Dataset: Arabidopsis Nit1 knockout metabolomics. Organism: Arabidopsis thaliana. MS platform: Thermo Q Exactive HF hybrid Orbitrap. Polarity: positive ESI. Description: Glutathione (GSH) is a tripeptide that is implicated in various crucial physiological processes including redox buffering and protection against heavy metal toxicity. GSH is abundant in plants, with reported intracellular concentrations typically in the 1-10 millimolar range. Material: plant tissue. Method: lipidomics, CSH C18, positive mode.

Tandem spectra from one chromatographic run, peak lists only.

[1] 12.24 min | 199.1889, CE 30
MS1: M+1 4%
199.1890: 100; 80.9480: 2; 82.9451: 1; 74.0966: 1

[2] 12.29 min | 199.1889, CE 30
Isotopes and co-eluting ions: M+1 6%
199.1889: 100; 80.9480: 2; 74.0966: 2; 82.9451: 1; 100.0759: 1

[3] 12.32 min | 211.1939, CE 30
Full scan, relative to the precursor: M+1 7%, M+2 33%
88.1122: 100

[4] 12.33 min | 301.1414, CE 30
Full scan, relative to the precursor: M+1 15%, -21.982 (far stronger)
301.1426: 100; 300.9932: 1

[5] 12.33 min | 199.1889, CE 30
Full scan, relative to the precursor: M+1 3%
199.1889: 100; 80.9480: 3; 74.0966: 2; 82.9448: 1; 100.0758: 1

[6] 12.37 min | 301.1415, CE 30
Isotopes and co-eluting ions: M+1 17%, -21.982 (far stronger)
301.1426: 100; 106.0651: 1

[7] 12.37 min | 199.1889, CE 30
199.1890: 100; 74.0968: 1; 80.9482: 1

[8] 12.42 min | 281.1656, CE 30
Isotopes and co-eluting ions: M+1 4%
151.0286: 100; 150.0269: 93; 149.0235: 64; 207.0926: 3; 80.9481: 3; 88.1126: 1; 206.0904: 1

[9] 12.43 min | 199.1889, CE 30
199.1889: 100; 80.9480: 3; 82.9452: 2; 74.0966: 1

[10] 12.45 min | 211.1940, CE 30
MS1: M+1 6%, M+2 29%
88.1122: 100

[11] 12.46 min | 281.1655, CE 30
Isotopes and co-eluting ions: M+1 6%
151.0285: 100; 150.0269: 88; 149.0236: 61; 207.0919: 3; 80.9477: 2; 88.1121: 1; 206.0900: 1

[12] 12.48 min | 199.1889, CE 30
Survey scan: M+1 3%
199.1890: 100; 80.9480: 3; 82.9452: 2; 74.0966: 2; 100.0758: 1

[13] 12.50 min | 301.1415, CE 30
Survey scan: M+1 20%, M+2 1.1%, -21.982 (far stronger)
301.1422: 100; 106.0649: 1

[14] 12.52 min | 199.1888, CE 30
199.1891: 100; 80.9480: 4; 82.9451: 2; 74.0967: 1

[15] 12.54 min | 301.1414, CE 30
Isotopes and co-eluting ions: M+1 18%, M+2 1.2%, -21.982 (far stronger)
301.1421: 100; 106.0648: 1

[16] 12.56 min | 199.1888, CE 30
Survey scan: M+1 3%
199.1889: 100; 80.9480: 4; 82.9451: 2; 74.0967: 1; 100.0760: 1

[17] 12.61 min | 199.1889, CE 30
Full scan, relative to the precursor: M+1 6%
199.1890: 100; 80.9480: 4; 82.9450: 2; 74.0964: 1

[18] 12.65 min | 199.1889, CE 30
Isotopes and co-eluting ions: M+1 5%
199.1890: 100; 80.9480: 4; 82.9451: 2; 74.0965: 1; 100.0756: 1

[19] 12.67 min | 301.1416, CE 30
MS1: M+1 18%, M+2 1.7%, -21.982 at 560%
301.1418: 100

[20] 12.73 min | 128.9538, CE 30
128.9536: 100; 111.0917: 4; 112.1126: 2; 112.0999: 1

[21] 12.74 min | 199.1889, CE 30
199.1889: 100; 74.0965: 2; 130.9696: 1; 100.0759: 1

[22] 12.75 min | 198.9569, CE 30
74.0965: 100

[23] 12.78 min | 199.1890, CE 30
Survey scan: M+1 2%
199.1890: 100; 74.0966: 2

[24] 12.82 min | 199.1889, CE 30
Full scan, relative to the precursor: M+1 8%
199.1889: 100; 74.0963: 1; 100.0759: 1

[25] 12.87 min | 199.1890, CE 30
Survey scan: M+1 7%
199.1890: 100; 74.0966: 2

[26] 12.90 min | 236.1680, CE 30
104.0708: 100; 219.0478: 58; 236.1682: 47; 171.1196: 15; 133.1044: 12; 141.0006: 12; 90.9766: 5; 105.0737: 5; 135.0843: 4; 219.0810: 4; 86.9213: 3

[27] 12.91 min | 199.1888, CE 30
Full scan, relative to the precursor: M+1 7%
199.1889: 100; 74.0964: 1

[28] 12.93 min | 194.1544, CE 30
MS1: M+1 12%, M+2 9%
194.1541: 100; 135.0442: 4; 104.0709: 1; 98.0603: 1

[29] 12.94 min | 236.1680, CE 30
104.0708: 100; 219.0479: 58; 236.1675: 40; 171.1198: 20; 141.0008: 14; 133.1045: 6; 135.0832: 5; 95.0492: 4; 74.9285: 2

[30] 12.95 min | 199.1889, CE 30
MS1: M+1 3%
199.1890: 100; 74.0966: 2

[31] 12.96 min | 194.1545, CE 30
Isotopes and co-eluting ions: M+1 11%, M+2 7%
194.1543: 100; 135.0442: 4; 98.0605: 2; 104.0710: 2

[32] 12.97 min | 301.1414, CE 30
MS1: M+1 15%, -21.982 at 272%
301.1440: 100; 164.9205: 6; 214.7929: 4; 82.9448: 1; 80.9475: 1; 90.9766: 1

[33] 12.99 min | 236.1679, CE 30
104.0708: 100; 219.0476: 54; 236.1682: 49; 171.1201: 21; 141.0009: 17; 133.1045: 13; 217.9523: 5; 135.0831: 3; 100.0508: 3; 79.9102: 2

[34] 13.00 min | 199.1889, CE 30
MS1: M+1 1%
199.1890: 100; 74.0966: 2
